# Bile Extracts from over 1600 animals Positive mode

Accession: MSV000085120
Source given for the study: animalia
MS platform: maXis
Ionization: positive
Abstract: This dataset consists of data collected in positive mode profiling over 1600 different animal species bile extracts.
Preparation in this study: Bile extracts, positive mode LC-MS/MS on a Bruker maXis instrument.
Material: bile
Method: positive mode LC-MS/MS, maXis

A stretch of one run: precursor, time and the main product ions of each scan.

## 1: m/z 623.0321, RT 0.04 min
331.9536 = 13
393.9712 = 26
413.9766 = 12
415.9738 = 13
455.9884 = 18
475.9934 = 24
477.9902 = 39
540.0052 = 100
558.0156 = 34
623.0314 = 91

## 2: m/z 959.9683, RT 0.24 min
158.9646 = 22
221.0205 = 29
226.9514 = 83
236.9884 = 21
242.9243 = 99
280.0912 = 100
296.0666 = 27
310.9050 = 14
430.9142 = 15
446.8899 = 16

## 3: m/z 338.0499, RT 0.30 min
104.1077 = 22
112.0541 = 14
184.1473 = 3
203.0511 = 3
221.0185 = 100
222.0223 = 9
280.0909 = 23

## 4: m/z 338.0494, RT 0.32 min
104.1071 = 12
112.0508 = 14
215.0353 = 6
221.0191 = 100
222.0271 = 10
280.0904 = 20

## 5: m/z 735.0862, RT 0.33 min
114.0405 = 6
114.0659 = 100
115.0657 = 5
116.0776 = 5
221.0178 = 8
280.0909 = 17
296.0618 = 4
518.9458 = 5
622.0050 = 10
643.9595 = 4

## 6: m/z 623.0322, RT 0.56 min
393.9698 = 23
413.9747 = 17
415.9740 = 13
455.9848 = 24
475.9926 = 24
477.9882 = 40
540.0065 = 100
541.0109 = 13
558.0188 = 35
623.0311 = 94

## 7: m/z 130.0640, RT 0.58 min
103.0547 = 20
130.0650 = 100

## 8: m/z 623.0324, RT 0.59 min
331.9543 = 12
393.9699 = 23
413.9742 = 14
415.9714 = 15
455.9860 = 19
475.9940 = 23
477.9908 = 40
540.0077 = 100
558.0179 = 34
623.0332 = 92

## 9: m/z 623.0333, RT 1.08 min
331.9520 = 16
393.9706 = 27
413.9772 = 16
415.9712 = 17
455.9876 = 21
475.9934 = 27
477.9885 = 38
540.0050 = 100
558.0161 = 35
623.0320 = 92

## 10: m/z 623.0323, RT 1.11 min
393.9705 = 26
413.9789 = 18
415.9697 = 14
455.9875 = 24
475.9936 = 24
477.9891 = 41
540.0068 = 100
541.0103 = 14
558.0159 = 30
623.0316 = 90

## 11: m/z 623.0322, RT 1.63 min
331.9527 = 13
393.9705 = 22
413.9758 = 14
415.9706 = 13
455.9871 = 20
475.9965 = 20
477.9879 = 37
540.0072 = 100
558.0165 = 37
623.0322 = 79

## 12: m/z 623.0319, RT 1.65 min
331.9521 = 13
393.9700 = 24
413.9785 = 16
415.9737 = 13
455.9876 = 20
475.9949 = 26
477.9894 = 37
540.0051 = 100
558.0157 = 35
623.0316 = 83

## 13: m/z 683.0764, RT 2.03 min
286.0342 = 4
398.0933 = 4
519.9901 = 5
539.9608 = 6
540.0120 = 8
621.9108 = 14
622.0281 = 100
622.9155 = 4
623.0374 = 15

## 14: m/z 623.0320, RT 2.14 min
331.9518 = 13
393.9701 = 23
413.9779 = 14
415.9720 = 13
455.9870 = 18
475.9927 = 24
477.9882 = 36
540.0062 = 100
558.0173 = 32
623.0314 = 91

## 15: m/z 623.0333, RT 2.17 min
331.9527 = 15
393.9694 = 23
413.9766 = 16
415.9729 = 14
455.9872 = 18
475.9945 = 28
477.9887 = 40
540.0062 = 100
558.0169 = 34
623.0324 = 87

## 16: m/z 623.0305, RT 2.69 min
331.9526 = 12
393.9701 = 22
413.9734 = 16
415.9706 = 12
455.9860 = 23
475.9921 = 24
477.9896 = 45
540.0059 = 100
558.0162 = 34
623.0322 = 95

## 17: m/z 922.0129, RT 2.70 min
301.0725 = 19
302.0230 = 1
302.0787 = 1
302.1427 = 1
303.0706 = 2
470.5589 = 1
622.0606 = 1
677.9709 = 1
789.9927 = 3
922.0129 = 100

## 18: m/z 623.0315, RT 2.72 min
331.9556 = 13
393.9713 = 23
413.9763 = 15
415.9738 = 15
455.9889 = 20
475.9929 = 23
477.9905 = 43
540.0060 = 100
558.0181 = 37
623.0303 = 98

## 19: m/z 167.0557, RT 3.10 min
106.0218 = 25
120.0825 = 23
133.0167 = 26
134.0051 = 35
144.9613 = 23
149.0244 = 26
149.0494 = 42
151.0205 = 100
167.0526 = 36

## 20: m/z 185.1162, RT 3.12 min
132.9592 = 9
133.0136 = 8
149.0421 = 9
150.9731 = 8
151.0295 = 14
167.0575 = 24
168.0624 = 8
168.9845 = 20
169.0364 = 100
170.0381 = 16

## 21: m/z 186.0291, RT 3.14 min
133.0121 = 7
149.0439 = 20
151.0265 = 15
167.0070 = 14
167.0561 = 64
168.0571 = 18
168.9848 = 15
169.0355 = 100
170.0341 = 22
171.0373 = 10

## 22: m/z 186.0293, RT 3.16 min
149.0433 = 10
150.9735 = 9
151.0228 = 13
167.0052 = 10
167.0549 = 51
168.0545 = 11
168.9862 = 14
169.0365 = 100
170.0340 = 10
171.0313 = 7

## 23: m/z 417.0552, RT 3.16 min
205.0035 = 7
223.0139 = 17
224.9980 = 4
240.9537 = 4
241.0237 = 100
242.0235 = 17
243.0053 = 17
251.0048 = 7
259.0339 = 13
269.0201 = 16

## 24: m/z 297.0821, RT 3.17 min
225.0445 = 34
241.0225 = 30
265.0189 = 23
266.9641 = 18
266.9995 = 61
268.0042 = 25
282.0523 = 19
283.0290 = 100
284.0298 = 29
285.0316 = 21

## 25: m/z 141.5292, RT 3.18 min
114.9536 = 98
121.0138 = 25
132.9625 = 100

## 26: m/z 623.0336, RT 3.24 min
331.9511 = 11
393.9696 = 22
413.9774 = 15
415.9719 = 14
455.9854 = 18
475.9922 = 22
477.9899 = 36
540.0057 = 100
558.0184 = 32
623.0322 = 85

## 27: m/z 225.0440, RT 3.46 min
144.1120 = 2
189.0083 = 2
190.9957 = 9
192.0031 = 2
207.0303 = 10
208.0369 = 4
209.0105 = 5
211.0115 = 2
215.9910 = 3
225.0417 = 100

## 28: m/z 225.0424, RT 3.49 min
169.0392 = 4
171.0117 = 2
191.0024 = 3
192.9763 = 2
207.0307 = 7
208.0305 = 3
209.0060 = 8
210.9981 = 1
216.9662 = 2
225.0433 = 100

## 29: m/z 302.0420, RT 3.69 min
213.1004 = 8
226.0746 = 10
241.1007 = 17
266.9987 = 19
268.9807 = 100
269.9795 = 18
270.9755 = 14
285.0102 = 71
286.0045 = 21
286.9986 = 14

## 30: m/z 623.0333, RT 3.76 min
331.9542 = 14
393.9692 = 21
413.9768 = 15
415.9724 = 13
455.9898 = 23
475.9948 = 23
477.9911 = 38
540.0067 = 100
558.0167 = 31
623.0326 = 86
